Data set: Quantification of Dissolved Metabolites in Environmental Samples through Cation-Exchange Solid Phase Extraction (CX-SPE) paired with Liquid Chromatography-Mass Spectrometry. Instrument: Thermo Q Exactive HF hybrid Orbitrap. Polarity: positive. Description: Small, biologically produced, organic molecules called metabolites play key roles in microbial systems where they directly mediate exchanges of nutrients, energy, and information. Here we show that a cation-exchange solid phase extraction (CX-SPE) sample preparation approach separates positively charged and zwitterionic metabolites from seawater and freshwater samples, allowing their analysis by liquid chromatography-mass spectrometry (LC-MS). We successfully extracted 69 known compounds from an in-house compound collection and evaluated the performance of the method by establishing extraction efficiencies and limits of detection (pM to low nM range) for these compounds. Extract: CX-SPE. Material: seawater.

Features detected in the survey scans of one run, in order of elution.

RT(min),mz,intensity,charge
10.73,335.979,2.0e4,-
10.73,180.102,1.7e4,-
10.73,353.207,1.4e4,-
10.75,106.053,4.4e4,-
10.75,475.705,3.5e4,-
10.75,445.383,3.2e4,-
10.75,397.398,1.9e4,-
10.75,227.447,1.6e4,-
10.75,578.275,1.5e4,-
10.75,113.060,1.4e4,-
10.76,216.097,2.0e4,-
10.78,158.081,2.8e4,-
10.78,98.080,2.3e4,-
10.78,112.040,2.0e4,-
10.78,138.055,1.4e4,-
10.79,316.015,1.9e4,-
10.79,237.076,1.5e4,-
10.81,233.125,3.9e4,-
10.83,133.061,5.6e4,-
10.83,232.062,3.0e4,-
10.83,155.043,2.7e4,-
10.83,369.101,1.9e4,-
10.83,128.071,1.8e4,-
10.83,336.181,1.7e4,-
10.84,98.985,1.5e4,-
10.86,186.088,2.6e4,-
10.86,250.178,2.1e4,-
10.86,422.185,2.0e4,-
10.86,370.108,1.8e4,-
10.86,204.098,1.6e4,-
10.87,137.038,6.4e4,-
10.87,175.072,3.5e4,-
10.87,348.126,3.3e4,-
10.87,146.081,2.8e4,-
10.87,177.030,2.4e4,-
10.87,442.275,2.2e4,-
10.89,252.144,1.1e5,-
10.89,64.017,1.0e5,-
10.89,469.705,2.4e4,-
10.89,166.087,1.8e4,-
10.89,136.076,1.5e4,-
10.91,130.050,7.6e4,-
10.91,140.034,3.1e4,-
10.91,275.278,2.2e4,-
10.91,132.066,2.2e4,-
10.91,169.059,1.7e4,-
10.91,217.089,1.5e4,-
10.92,102.034,1.9e4,-
10.92,157.170,1.8e4,-
10.94,105.045,7.4e4,-
10.94,206.103,3.7e4,-
10.94,216.097,1.8e4,-
10.94,131.163,1.8e4,-
10.95,133.064,2.3e4,-
10.95,335.158,1.8e4,-
10.95,371.092,1.6e4,-
10.95,315.301,1.5e4,-
10.97,197.056,2.6e4,-
10.97,170.118,2.1e4,-
10.97,353.207,1.9e4,-
10.97,164.118,1.6e4,-
10.97,161.067,1.4e4,-
10.99,79.042,2.3e4,-
10.99,137.071,1.8e4,-
10.99,176.140,1.6e4,-
10.99,159.031,1.5e4,-
10.99,114.055,1.4e4,-
11.00,105.045,7.6e4,-
11.00,230.248,1.9e4,-
11.02,230.150,1.8e4,-
11.02,239.149,1.6e4,-
11.02,150.113,1.4e4,-
11.04,282.119,2.8e4,-
11.04,432.238,2.4e4,-
11.04,397.974,1.7e4,-
11.04,399.891,1.6e4,-
11.04,318.301,1.4e4,-
11.05,233.113,1.4e4,-
11.07,107.050,2.4e4,-
11.07,117.055,2.0e4,-
11.08,65.027,3.5e4,-
11.08,214.127,2.3e4,-
11.10,89.035,1.5e4,-
11.12,88.088,1.5e4,-
11.12,227.139,1.4e4,-
11.13,243.109,2.3e4,-
11.15,171.077,1.8e4,-
11.15,279.903,1.7e4,-
11.15,292.877,1.6e4,-
11.16,198.149,2.0e4,-
11.16,266.173,2.0e4,-
11.18,587.750,1.6e4,-
11.18,381.109,1.4e4,-
11.20,74.080,2.2e4,-
11.20,245.114,1.7e4,-
11.20,115.051,1.6e4,-
11.20,180.113,1.5e4,-
11.20,205.119,1.4e4,-
11.21,224.100,2.1e4,-
11.21,202.108,1.7e4,-
11.21,195.088,1.5e4,-
11.21,515.988,1.4e4,-
11.21,146.081,1.4e4,-
11.23,130.134,1.8e4,-
11.25,396.917,1.8e4,-
11.26,329.280,2.5e4,-
11.26,159.113,1.7e4,-
11.28,245.079,5.3e4,-
11.28,170.093,1.8e4,-
11.28,413.267,1.5e4,-
11.28,123.067,1.5e4,-
11.28,474.894,1.4e4,-
11.29,105.045,8.2e4,-
11.29,162.087,2.4e4,-
11.29,315.301,1.5e4,-
11.31,173.071,1.7e4,-
11.31,203.103,1.4e4,-
11.31,135.044,1.4e4,-
11.33,88.040,2.4e4,-
11.33,98.985,1.6e4,-
11.33,89.060,1.4e4,-
11.34,216.097,1.9e4,-
11.34,361.102,1.6e4,-
11.36,151.062,3.6e4,-
11.36,162.113,1.4e4,-
11.38,453.015,4.9e4,-
11.38,431.033,4.1e4,-
11.38,586.126,2.0e4,-
11.38,412.993,1.7e4,-
11.38,156.113,1.7e4,-
11.38,454.978,1.5e4,-
11.39,112.062,8.0e4,-
11.39,120.056,4.0e4,-
11.39,608.108,3.0e4,-
11.39,97.051,2.2e4,-
11.39,106.066,2.1e4,-
11.39,85.052,2.0e4,-
11.39,220.133,1.5e4,-
11.41,141.047,6.1e4,-
11.41,96.056,5.5e4,-
11.41,352.059,5.0e4,-
11.41,419.002,4.5e4,-
11.41,474.997,3.8e4,-
11.41,564.144,2.5e4,-
11.41,70.041,2.2e4,-
11.41,131.126,2.2e4,-
11.41,135.067,1.8e4,-
11.41,108.045,1.7e4,-
11.41,84.081,1.6e4,-
11.41,144.081,1.6e4,-
11.43,340.882,1.7e4,-
11.43,122.060,1.7e4,-
11.44,291.069,2.1e4,-
11.44,340.042,1.5e4,-
11.44,381.110,1.4e4,-
11.44,192.087,1.4e4,-
11.46,120.081,2.0e4,-
11.46,202.934,1.7e4,-
11.46,127.062,1.5e4,-
11.46,217.107,1.5e4,-
11.46,318.900,1.4e4,-
11.48,315.301,1.7e4,-
11.48,97.065,1.7e4,-
11.48,143.154,1.6e4,-
11.49,136.076,1.6e4,-
11.49,229.200,1.4e4,-
11.52,151.050,1.4e4,-
11.54,225.087,3.6e4,-
11.54,296.045,2.2e4,-
11.54,361.102,1.8e4,-
11.54,232.980,1.6e4,-
11.54,98.097,1.4e4,-
11.56,150.014,6.3e4,-
11.56,161.129,5.1e4,-
11.56,210.998,3.1e4,-
11.56,371.093,2.0e4,-
11.56,216.096,1.5e4,-
11.56,189.124,1.5e4,-
11.57,155.082,1.4e4,-
11.62,150.092,1.4e4,-
11.64,179.065,3.6e4,-
11.64,335.979,2.1e4,-
11.64,210.098,1.6e4,-
11.66,133.063,2.5e4,-
11.66,116.082,2.1e4,-
11.66,137.071,2.1e4,-
11.66,678.997,1.9e4,-
11.66,144.113,1.7e4,-
11.66,181.109,1.7e4,-
11.66,153.114,1.7e4,-
11.66,156.113,1.6e4,-
11.66,181.170,1.5e4,-
11.66,318.301,1.4e4,-
11.67,67.030,1.5e4,-
11.67,158.986,1.5e4,-
11.67,99.067,1.4e4,-
11.67,200.968,1.4e4,-
11.69,127.051,1.4e4,-
11.70,114.103,3.1e4,-
11.70,355.935,2.1e4,-
